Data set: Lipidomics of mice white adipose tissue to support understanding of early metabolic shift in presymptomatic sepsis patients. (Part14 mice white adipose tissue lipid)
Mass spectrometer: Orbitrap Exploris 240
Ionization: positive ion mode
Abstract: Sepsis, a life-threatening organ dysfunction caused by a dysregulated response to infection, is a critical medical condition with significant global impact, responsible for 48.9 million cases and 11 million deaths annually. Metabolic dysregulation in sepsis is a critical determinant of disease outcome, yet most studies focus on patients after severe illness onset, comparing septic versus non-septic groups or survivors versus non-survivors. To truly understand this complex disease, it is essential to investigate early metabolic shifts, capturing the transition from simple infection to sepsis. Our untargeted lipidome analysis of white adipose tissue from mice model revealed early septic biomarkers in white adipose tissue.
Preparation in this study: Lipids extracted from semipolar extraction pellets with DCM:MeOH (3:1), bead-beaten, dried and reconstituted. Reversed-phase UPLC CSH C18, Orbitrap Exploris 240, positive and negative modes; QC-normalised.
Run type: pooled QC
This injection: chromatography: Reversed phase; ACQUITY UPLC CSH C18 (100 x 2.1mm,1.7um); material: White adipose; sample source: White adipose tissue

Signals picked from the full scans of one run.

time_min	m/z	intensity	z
14.11	666.636	2.3e6	1
14.11	1296.347	1.3e6	-
14.11	1339.381	6.8e5	-
14.12	788.676	7.0e6	1
14.12	737.572	6.6e6	1
14.12	1158.289	6.1e6	1
14.12	753.543	3.9e6	1
14.12	1251.224	3.5e6	1
14.12	1250.226	2.6e6	-
14.12	760.645	2.6e6	1
14.12	774.661	2.4e6	1
14.12	1356.250	2.0e6	-
14.12	1143.267	1.8e6	-
14.12	1299.346	1.6e6	1
14.12	1142.260	1.3e6	-
14.12	1137.173	1.3e6	1
14.12	1101.219	1.3e6	1
14.12	1463.211	8.3e5	-
14.12	1432.330	7.7e5	1
14.12	1117.408	7.2e5	-
14.12	565.567	6.5e5	-
14.12	1181.298	6.0e5	-
14.12	736.500	5.9e5	-
14.13	1137.252	8.2e6	-
14.13	1190.309	7.0e6	1
14.13	1262.357	3.8e6	1
14.13	982.251	3.0e6	1
14.13	1388.289	2.0e6	-
14.13	1140.207	1.9e6	-
14.13	1010.253	1.4e6	1
14.13	1157.183	1.3e6	1
14.13	764.574	1.3e6	-
14.13	1100.217	1.1e6	-
14.13	1358.254	1.1e6	-
14.13	1119.364	7.7e5	-
14.13	629.196	7.0e5	-
14.13	1422.270	6.8e5	-
14.13	1306.290	6.3e5	1
14.13	750.660	5.9e5	-
14.14	1386.290	7.7e6	-
14.14	646.613	7.5e6	1
14.14	686.606	6.8e6	1
14.14	1101.303	1.9e6	-
14.14	1024.341	1.8e6	1
14.14	1053.372	1.6e6	1
14.14	737.713	1.6e6	-
14.14	1371.270	1.5e6	1
14.14	722.527	1.4e6	-
14.14	1151.320	1.3e6	1
14.14	1039.356	1.2e6	-
14.14	1155.182	1.0e6	1
14.14	702.580	9.7e5	-
14.14	704.212	8.1e5	-
14.14	1348.154	6.7e5	1
14.14	1143.194	6.3e5	-
14.15	1161.187	1.6e6	1
14.15	1100.302	1.4e6	-
14.15	360.362	1.1e6	-
14.15	1069.134	6.5e5	-
14.15	893.210	6.4e5	-
14.16	1204.237	7.7e6	1
14.16	1220.255	6.6e6	-
14.16	1219.257	5.3e6	-
14.16	1183.418	2.9e6	1
14.16	1182.416	2.5e6	-
14.16	1202.226	2.4e6	1
14.16	770.258	2.2e6	-
14.16	638.608	1.9e6	-
14.16	1223.254	1.5e6	-
14.16	1255.333	1.2e6	-
14.16	1071.135	6.7e5	-
14.16	798.682	6.1e5	-
14.17	680.583	5.7e6	1
14.17	888.304	3.8e6	1
14.17	664.458	2.1e6	1
14.17	892.298	9.2e5	-
14.18	1281.368	7.6e6	1
14.18	1280.369	5.8e6	-
14.18	1444.378	1.9e6	1
14.18	1268.343	1.6e6	-
14.19	1265.334	2.6e6	-
14.20	1259.334	5.0e6	1
14.20	299.062	4.5e6	-
14.20	1296.103	4.5e6	1
14.20	1279.341	3.2e6	-
14.20	285.010	2.6e6	-
14.20	706.598	2.0e6	-
14.20	323.847	2.0e6	-
14.20	758.258	1.8e6	-
14.20	324.085	1.8e6	-
14.20	1352.536	1.4e6	-
14.22	203.086	7.5e6	-
14.22	359.028	5.8e6	-
14.22	1296.623	4.7e6	1
14.22	1294.624	3.7e6	-
14.22	1294.106	3.4e6	-
14.22	1335.393	3.0e6	-
14.22	324.347	2.3e6	-
14.22	323.597	2.2e6	-
14.22	324.335	1.9e6	-
14.22	227.450	1.8e6	-
14.22	324.596	1.8e6	-
14.22	323.835	1.7e6	-
14.22	429.089	1.7e6	-
14.22	759.259	1.6e6	-
14.22	445.120	1.4e6	-
14.22	1309.381	1.2e6	-
14.23	355.070	6.5e6	1
14.23	1321.380	6.4e6	-
14.23	268.978	2.7e6	-
14.23	1320.380	2.0e6	-
14.23	324.097	1.9e6	-
14.23	1310.383	1.8e6	-
14.23	323.585	1.6e6	-
14.24	850.251	1.3e6	-
14.24	223.064	9.1e5	-
14.25	1282.365	5.6e6	-
14.25	1356.320	4.6e6	-
14.25	1413.374	2.3e6	-
14.25	837.682	1.9e6	1
14.25	818.663	1.4e6	-
14.26	1160.345	5.2e6	1
14.26	1151.309	1.7e6	-
14.26	1252.331	1.3e6	-
14.26	1000.292	1.3e6	-
14.26	1373.362	1.2e6	-
14.26	1402.243	9.3e5	-
14.27	694.598	6.3e6	1
14.27	579.535	5.4e6	1
14.27	844.680	3.7e6	1
14.27	699.553	2.1e6	-
14.27	1285.278	1.7e6	-
14.27	1308.302	1.7e6	1
14.27	1043.337	1.2e6	-
14.28	1216.066	7.3e6	1
14.28	635.501	4.4e6	1
14.28	1447.379	1.8e6	1
14.28	1333.224	1.7e6	-
14.28	1312.301	1.2e6	1
14.28	687.514	1.0e6	-
14.29	746.629	1.9e6	1
14.29	894.696	1.8e6	1
14.29	1084.305	1.8e6	1
14.29	1232.381	1.3e6	-
14.29	1343.335	1.3e6	-
14.30	1112.340	4.0e6	1
14.30	285.010	2.5e6	-
14.30	268.979	2.3e6	-
14.30	1123.240	1.6e6	1
14.30	998.297	1.5e6	-
14.30	1288.273	9.6e5	-
14.30	1099.217	7.1e5	-
14.31	1115.194	5.6e6	3
14.31	299.062	4.4e6	-
14.31	355.070	4.3e6	1
14.31	359.028	4.3e6	1
14.31	1037.271	4.2e6	1
14.31	778.590	3.8e6	1
14.31	1117.514	3.8e6	-
14.31	1155.382	3.4e6	-
14.31	1116.191	3.3e6	3
14.31	1099.327	2.8e6	1
14.31	1114.562	2.5e6	1
14.31	645.543	2.2e6	1
14.31	1141.367	2.0e6	-
14.31	1341.335	1.6e6	-
14.31	925.271	1.3e6	-
14.31	279.093	1.1e6	-
14.31	278.593	1.1e6	-
14.31	341.018	1.1e6	-
14.31	278.843	1.1e6	-
14.31	1269.344	1.0e6	1
14.31	1162.275	7.6e5	-
14.31	1250.327	7.5e5	-
14.31	1400.243	7.4e5	-
14.32	1115.482	5.0e6	1
14.32	640.588	3.6e6	1
14.32	225.043	1.4e6	-
14.32	415.037	1.2e6	-
14.32	308.026	1.0e6	-
14.32	1403.243	8.0e5	-
14.32	750.557	6.8e5	-
14.33	1186.358	6.2e6	1
14.33	666.603	3.3e6	1
14.33	671.559	1.8e6	1
14.33	716.640	7.6e5	-
14.35	1282.305	7.5e6	1
14.35	1280.306	5.8e6	1
14.35	1122.241	3.8e6	-
14.35	1012.324	3.5e6	1
14.35	1011.325	3.2e6	-
14.35	950.285	3.0e6	1
14.35	1010.323	3.0e6	-
14.35	1339.382	2.0e6	-
14.35	1144.273	1.7e6	1
14.35	1337.379	1.5e6	-
14.35	943.351	8.8e5	-
14.35	722.529	6.7e5	-
14.36	834.240	2.4e6	-
14.36	1159.290	1.4e6	1
